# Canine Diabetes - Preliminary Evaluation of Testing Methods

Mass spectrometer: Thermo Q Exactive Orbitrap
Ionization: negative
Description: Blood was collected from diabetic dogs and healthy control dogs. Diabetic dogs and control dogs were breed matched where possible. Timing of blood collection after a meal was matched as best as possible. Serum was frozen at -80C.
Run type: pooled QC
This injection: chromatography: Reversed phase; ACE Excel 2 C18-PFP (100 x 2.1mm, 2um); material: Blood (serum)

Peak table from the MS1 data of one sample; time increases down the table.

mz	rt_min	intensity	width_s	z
260.0327	7.62	2.0e5	2	-
175.0614	7.62	1.8e5	3	-
249.0072	7.62	1.6e5	2	-
201.0770	7.62	1.4e5	3	-
264.0601	7.62	1.1e5	2	-
208.0615	7.62	1.0e5	2	-
261.0410	7.62	5.2e5	3	1
230.1031	7.62	5.1e5	2	1
220.9395	7.62	3.5e5	3	1
152.0466	7.62	2.1e5	77	-
413.2100	7.62	1.7e5	2	1
252.1067	7.62	1.7e5	2	1
132.9951	7.62	1.4e5	2	-
332.1249	7.62	1.2e5	2	-
116.0353	7.62	1.2e5	107	-
136.0517	7.62	1.1e5	88	-
652.2287	7.62	9.8e4	2	1
432.1730	7.63	7.7e5	2	1
133.0143	7.63	4.7e5	2	1
494.1438	7.63	1.9e5	2	1
289.1222	7.63	1.7e5	2	1
293.1141	7.63	1.7e5	1	1
205.0954	7.63	1.5e5	2	-
242.0780	7.63	1.2e5	2	-
117.0193	7.63	1.0e5	3	-
333.0404	7.63	7.2e5	3	1
239.0592	7.63	5.7e5	2	1
233.0123	7.63	5.3e5	2	1
491.1249	7.63	5.2e5	2	1
116.0503	7.63	2.8e5	2	-
497.1408	7.63	2.2e5	2	1
187.0613	7.63	1.6e5	2	-
165.0192	7.63	4.0e5	2	1
157.0506	7.63	3.2e5	2	-
649.2093	7.63	1.7e5	2	1
263.0382	7.63	1.7e5	3	1
169.0508	7.63	1.3e5	3	-
655.2253	7.63	1.1e5	2	-
113.0607	7.63	1.0e5	2	-
328.0968	7.64	1.2e5	1	-
323.0118	7.64	1.0e5	3	-
339.0571	7.64	3.0e5	3	-
216.9811	7.64	2.2e5	2	-
210.0883	7.64	1.6e5	2	-
213.0770	7.64	1.5e5	3	1
339.1658	7.64	1.2e5	2	1
349.0126	7.64	1.1e5	4	-
231.0871	7.64	9.8e4	3	-
175.0975	7.64	6.4e5	2	1
269.0692	7.64	1.1e5	2	-
82.9714	7.64	1.0e5	73	-
173.0929	7.64	1.0e5	2	-
401.0276	7.64	9.1e4	4	-
257.1032	7.65	1.4e5	2	-
119.9471	7.65	1.2e5	3	-
261.1341	7.65	1.1e5	2	-
228.9810	7.67	4.6e5	2	1
230.0127	7.68	4.2e5	2	1
188.0352	7.68	3.2e5	2	1
369.0112	7.68	1.6e5	2	1
316.9962	7.68	1.4e5	2	1
301.0240	7.69	6.6e5	2	1
217.0716	7.69	4.2e5	2	1
207.0428	7.69	3.0e5	2	1
307.0410	7.69	2.5e5	2	1
211.0612	7.69	1.8e5	2	1
245.1029	7.69	1.1e5	2	-
296.9386	7.69	1.2e5	2	1
290.9953	7.69	9.2e4	2	-
229.0248	7.69	9.2e4	2	-
259.1080	7.70	1.6e5	2	1
215.0922	7.71	1.1e5	2	-
138.0560	7.71	2.4e5	2	1
182.0459	7.71	1.6e5	2	-
127.0401	7.71	1.4e5	3	-
184.0615	7.71	1.4e5	2	-
241.1193	7.71	1.1e5	2	1
246.9916	7.72	9.4e4	2	-
301.1767	7.74	3.5e5	2	1
201.0768	7.74	1.7e5	2	1
172.0979	7.74	7.6e5	2	1
255.0850	7.75	1.2e5	2	1
195.0774	7.75	9.3e4	2	-
293.1142	7.75	3.1e5	2	1
141.0558	7.75	1.0e5	2	-
157.0506	7.75	2.2e5	3	1
182.0459	7.77	9.3e4	2	-
229.1079	7.77	1.7e5	3	1
145.0870	7.77	1.6e5	2	-
353.1451	7.77	1.4e5	2	1
252.0876	7.79	1.3e5	2	1
146.9611	7.79	2.1e5	46	-
92.0250	7.79	1.3e5	6	-
129.0194	7.80	3.0e5	2	1
301.0904	7.80	2.0e5	2	1
199.0588	7.81	2.2e5	3	-
137.0244	7.82	1.6e5	2	-
173.0930	7.82	9.5e4	2	-
201.0768	7.84	2.8e5	2	1
203.0924	7.84	1.2e5	2	1
184.0977	7.85	1.6e5	2	1
294.1016	7.85	7.4e5	2	1
243.0184	7.85	5.0e5	2	1
241.1193	7.85	5.0e5	2	1
227.0535	7.85	1.6e5	2	1
195.0428	7.85	1.4e5	2	-
311.0060	7.85	1.2e5	2	-
249.0355	7.85	2.5e5	2	1
258.9909	7.85	1.2e5	2	1
341.1225	7.85	1.1e5	2	1
97.0656	7.85	1.0e5	2	-
189.1132	7.88	3.1e5	2	1
183.0661	7.88	1.8e5	2	1
230.9556	7.88	1.1e5	4	-
180.8996	7.88	1.0e5	26	-
129.9758	7.88	1.0e5	3	-
161.0819	7.89	1.0e5	2	-
337.1744	7.89	1.6e5	2	1
169.0506	7.89	1.1e5	2	-
276.0003	7.90	7.4e5	2	1
265.0846	7.90	6.6e5	2	1
152.9785	7.90	2.2e5	128	-
359.0658	7.90	1.8e5	2	1
287.0663	7.90	1.2e5	2	-
190.0509	7.92	3.8e5	2	1
137.0244	7.92	2.2e5	2	-
243.1712	7.92	3.5e5	2	1
170.8709	7.92	1.8e5	8	-
172.8677	7.92	1.1e5	8	-
314.0257	7.93	2.3e5	3	1
215.0921	7.93	1.8e5	2	1
290.0281	7.93	1.1e5	2	1
308.0087	7.93	5.8e5	2	1
357.1089	7.93	5.7e5	1	1
236.0095	7.93	5.7e5	2	1
214.0276	7.93	4.6e5	2	1
379.0909	7.93	4.3e5	2	1
303.9233	7.93	2.0e5	2	-
170.8331	7.93	9.9e4	3	-
276.0272	7.93	9.7e4	2	-
158.8466	7.94	1.7e5	2	-
305.9204	7.94	1.2e5	2	-
375.9959	7.94	1.2e5	2	-
319.1510	7.94	9.8e4	2	1
189.1133	7.94	2.2e5	2	1
464.1438	7.94	1.4e5	2	1
397.1711	7.94	1.0e5	2	1
127.0765	7.94	1.0e5	2	-
261.0073	7.95	4.9e5	3	1
181.0505	7.95	3.4e5	2	-
299.0801	7.95	1.8e5	2	1
353.0989	7.95	1.6e5	2	1
119.0502	7.95	1.0e5	2	-
145.0617	7.95	3.3e5	2	1
393.0615	7.95	2.2e5	2	1
527.2144	7.95	1.7e5	1	1
399.0782	7.95	1.2e5	2	1
321.0620	7.96	1.7e5	2	1
126.0020	7.96	9.7e4	2	-
239.0899	7.96	2.8e5	2	1
169.9919	7.96	1.9e5	2	-
142.0662	7.97	3.8e5	2	-
233.0129	7.97	9.5e4	2	-
291.1348	7.97	5.6e5	2	1
157.0506	7.97	1.3e5	2	-
281.1060	7.97	1.1e5	1	1
230.9966	7.98	3.2e5	2	1
333.0503	7.98	2.7e5	2	1
239.0691	7.98	2.0e5	2	1
167.0713	7.98	1.8e5	2	1
183.0663	7.98	1.3e5	2	1
83.0497	7.98	2.3e5	2	-
339.0673	7.98	1.4e5	2	1
199.0588	7.98	4.9e5	2	1
143.0713	7.98	1.2e5	3	-
189.0301	7.98	1.2e5	2	-
228.9810	7.99	4.8e5	3	1
129.0195	7.99	4.2e5	2	1
233.1029	7.99	3.1e5	2	1
229.1079	7.99	5.0e5	2	1
201.0768	8.01	3.0e5	2	1
241.1081	8.02	1.2e5	2	1
157.0870	8.02	2.4e5	2	1
218.9967	8.02	1.3e5	3	1
227.0019	8.03	2.9e5	3	1
189.1131	8.04	6.8e5	2	1
275.0231	8.04	1.4e5	3	1
98.0244	8.04	1.1e5	25	-
121.0296	8.05	5.4e5	3	1
233.0065	8.05	9.4e4	2	1
241.1193	8.06	5.4e5	2	1
92.0250	8.06	1.3e5	12	-
329.1217	8.06	1.4e5	2	1
145.0870	8.07	2.3e5	3	1
93.0074	8.07	1.2e5	74	-
141.0557	8.08	2.2e5	2	-
83.0497	8.08	1.2e5	2	-
271.0797	8.08	5.6e5	2	1
217.1079	8.08	3.8e5	2	1
333.0500	8.08	1.3e5	2	1
239.0690	8.08	1.2e5	2	1
243.1711	8.09	3.6e5	2	1
199.0587	8.09	1.3e5	3	-
321.0566	8.09	1.7e5	2	1
226.0695	8.09	1.6e5	2	-
331.0123	8.09	1.0e5	2	1
231.0871	8.10	7.6e5	2	1
315.0397	8.10	5.7e5	2	1
221.0584	8.10	4.6e5	2	1
141.0922	8.10	4.1e5	2	1
230.9967	8.10	1.2e5	5	-
383.0270	8.10	1.1e5	2	1
286.0886	8.10	1.7e5	2	1
401.1712	8.10	1.4e5	1	1
283.0697	8.11	7.5e5	2	1
171.0663	8.11	2.0e5	5	1
251.0593	8.11	1.6e5	1	-
431.1721	8.11	1.5e5	1	1
261.0878	8.11	1.5e5	2	1
127.0765	8.11	1.3e5	2	-
351.0570	8.11	1.3e5	2	1
201.0768	8.11	2.5e5	2	1
345.0401	8.11	1.7e5	2	1
180.0666	8.11	1.6e5	2	-
261.0072	8.11	1.5e5	3	1
157.0870	8.11	2.9e5	3	-
203.0019	8.11	2.4e5	3	1
139.0765	8.12	7.3e5	2	1
233.0127	8.12	2.5e5	3	1
251.0530	8.12	1.6e5	1	1
243.1348	8.13	1.9e5	2	1
153.0193	8.13	5.7e5	2	1
129.9757	8.13	9.5e4	8	-
245.0123	8.14	2.4e5	3	1
213.0183	8.14	3.8e5	2	1
215.0922	8.14	1.3e5	3	1
230.1396	8.15	4.9e5	2	1
201.1131	8.15	3.0e5	2	1
243.1235	8.16	1.4e5	2	1
189.1131	8.16	3.0e5	2	1
119.9470	8.16	9.9e4	15	-
215.0019	8.17	3.0e5	4	1
432.9807	8.18	1.2e5	2	1
230.9967	8.19	3.5e5	3	1
345.1552	8.20	1.1e5	3	1
185.0278	8.20	9.7e4	4	1
259.1184	8.20	1.1e5	2	1
215.0922	8.21	1.3e5	3	1
261.1344	8.21	1.0e5	2	1
251.0535	8.22	3.1e5	2	1
313.0240	8.22	1.1e5	2	1
254.1008	8.23	9.9e4	2	-
178.1181	8.23	9.1e4	2	-
79.9564	8.23	2.1e5	1	-
258.9915	8.23	2.0e5	4	1
240.0851	8.23	1.8e5	2	1
175.0974	8.24	2.8e5	2	1
232.1168	8.24	2.5e5	2	1
140.0717	8.24	1.5e5	2	1
145.0870	8.25	2.4e5	2	1
261.1239	8.25	2.2e5	2	1
241.1082	8.25	1.6e5	2	1
273.0074	8.25	3.2e5	3	1
210.9944	8.25	1.3e5	4	-
446.9937	8.26	4.9e5	3	1
296.9796	8.26	1.7e5	4	-
229.0717	8.26	1.0e5	2	1
188.0931	8.26	1.0e5	2	-
158.0822	8.26	6.7e5	3	1
164.8361	8.26	4.0e5	4	-
341.9598	8.26	3.9e5	4	1
269.9608	8.26	3.6e5	4	1
79.9565	8.26	3.5e5	2	-
347.9768	8.26	3.3e5	4	1
132.0447	8.26	1.1e5	4	-
409.9474	8.26	9.9e4	4	-
170.8333	8.26	9.3e4	4	-
280.9930	8.27	1.5e5	4	-
192.0665	8.27	1.1e5	2	-
242.9964	8.28	1.5e5	3	1
271.0798	8.29	4.7e5	2	1
243.1236	8.29	2.5e5	2	1
182.0820	8.29	1.3e5	2	1
333.0503	8.29	1.2e5	2	-
99.0084	8.30	5.8e5	2	1
239.0690	8.30	9.6e4	2	1
184.0977	8.30	2.1e5	2	1
127.0765	8.31	9.5e4	2	1
180.9732	8.32	4.9e5	55	-
151.0400	8.32	1.6e5	2	-
189.1132	8.32	1.4e5	2	1
263.0229	8.32	1.1e5	3	1
232.9145	8.33	9.4e4	17	-
247.1185	8.33	4.1e5	2	1
304.9138	8.33	1.2e5	18	1
202.1085	8.34	3.2e5	2	1
245.0123	8.35	1.1e5	3	1
290.0604	8.36	1.2e5	2	1
127.0765	8.37	1.9e5	2	1
194.0456	8.37	1.2e5	2	1
171.0663	8.37	6.4e5	2	1
92.0250	8.37	1.4e5	6	-
213.9638	8.38	1.3e5	4	1
274.1117	8.38	1.1e5	2	-
137.0243	8.38	9.9e4	2	-
119.9470	8.38	9.4e4	9	-
102.9566	8.38	4.4e5	33	-
104.9537	8.38	1.5e5	33	-
248.9602	8.38	1.4e5	24	-
170.0822	8.38	1.0e5	2	-
92.0250	8.39	1.3e5	3	-
129.9757	8.39	1.1e5	13	-
254.0126	8.40	9.3e4	3	-
261.1339	8.40	2.3e5	2	1
113.9889	8.40	1.5e5	109	-
275.1133	8.40	1.5e5	2	-
159.0666	8.40	1.0e5	4	-
243.1235	8.41	7.2e5	2	1
153.0192	8.41	2.2e5	2	-
311.0279	8.41	1.1e5	3	-
321.0565	8.41	6.6e5	3	1
170.8710	8.41	4.5e5	2	-
123.0816	8.41	1.7e5	2	1
271.0698	8.41	1.3e5	2	1
310.9545	8.41	6.5e5	2	1
371.1708	8.41	6.3e5	2	1
455.1235	8.41	5.0e5	2	1
164.8362	8.41	4.2e5	2	-
331.0118	8.41	3.7e5	2	1
383.0268	8.41	3.5e5	3	1
320.9831	8.41	3.3e5	2	1
172.8678	8.41	2.7e5	2	-
305.0109	8.41	2.3e5	3	1
132.0819	8.41	2.1e5	2	1
126.8809	8.41	2.0e5	2	-
164.9570	8.41	1.8e5	34	-
243.0399	8.41	1.5e5	2	-
471.0958	8.41	1.5e5	2	1
523.1106	8.41	1.4e5	2	1
167.0714	8.41	1.3e5	2	-
250.0722	8.41	1.0e5	2	-
299.0618	8.41	9.6e4	2	1
176.0718	8.42	4.6e5	2	-
128.8780	8.42	1.2e5	2	-
202.1084	8.42	7.3e5	2	1
429.1587	8.43	1.0e5	3	1
188.0105	8.44	2.1e5	4	1
93.0074	8.44	1.1e5	19	-
277.1555	8.44	1.1e5	2	1
190.0510	8.44	1.3e5	2	1
295.9569	8.45	1.7e5	2	-
189.0027	8.45	1.3e5	4	1
253.1056	8.46	5.2e5	2	1
315.0761	8.46	1.1e5	2	1
241.1080	8.47	1.2e5	3	1
215.0923	8.47	3.4e5	3	1
255.1350	8.48	1.6e5	2	1
183.0661	8.49	1.5e5	2	1
93.0075	8.49	1.2e5	6	-
259.0274	8.50	1.1e5	2	1
159.1026	8.50	3.6e5	2	1
170.8709	8.50	2.3e5	3	-
172.8679	8.50	1.4e5	3	-
126.8811	8.50	9.9e4	3	-
114.0194	8.51	4.6e5	2	1
322.0517	8.51	3.7e5	2	1
275.1038	8.51	1.4e5	2	1
115.0034	8.51	7.0e5	2	1
487.1546	8.51	6.1e5	1	1
316.0348	8.51	5.3e5	2	-
290.0410	8.51	3.7e5	2	1
384.0226	8.51	1.6e5	2	1
71.0130	8.51	1.3e5	2	-
164.8360	8.51	6.6e5	2	-
157.0870	8.51	3.1e5	2	1
158.8467	8.51	1.7e5	2	-
257.9339	8.51	1.4e5	2	-
362.0406	8.52	1.2e5	2	-
170.8334	8.52	1.2e5	2	-
253.0846	8.52	3.2e5	2	1
347.0660	8.52	2.1e5	2	1
201.1130	8.52	1.4e5	2	1
159.0661	8.52	1.2e5	2	-
317.0357	8.52	9.3e4	2	-
243.1237	8.53	1.4e5	3	1
187.0974	8.53	1.1e5	15	-
203.1287	8.53	1.0e5	2	-
145.0871	8.53	1.3e5	3	-
208.0613	8.53	1.3e5	2	-
361.2233	8.53	1.3e5	2	1
192.0667	8.54	1.0e5	2	-
243.0330	8.54	2.3e5	4	-
123.0447	8.54	2.0e5	3	-
111.0815	8.55	4.6e5	2	1
273.0066	8.55	3.0e5	2	1
407.0999	8.55	2.9e5	2	1
107.0500	8.55	2.4e5	2	1
247.0054	8.55	1.8e5	3	-
253.0221	8.55	1.4e5	3	-
262.9781	8.55	1.2e5	2	-
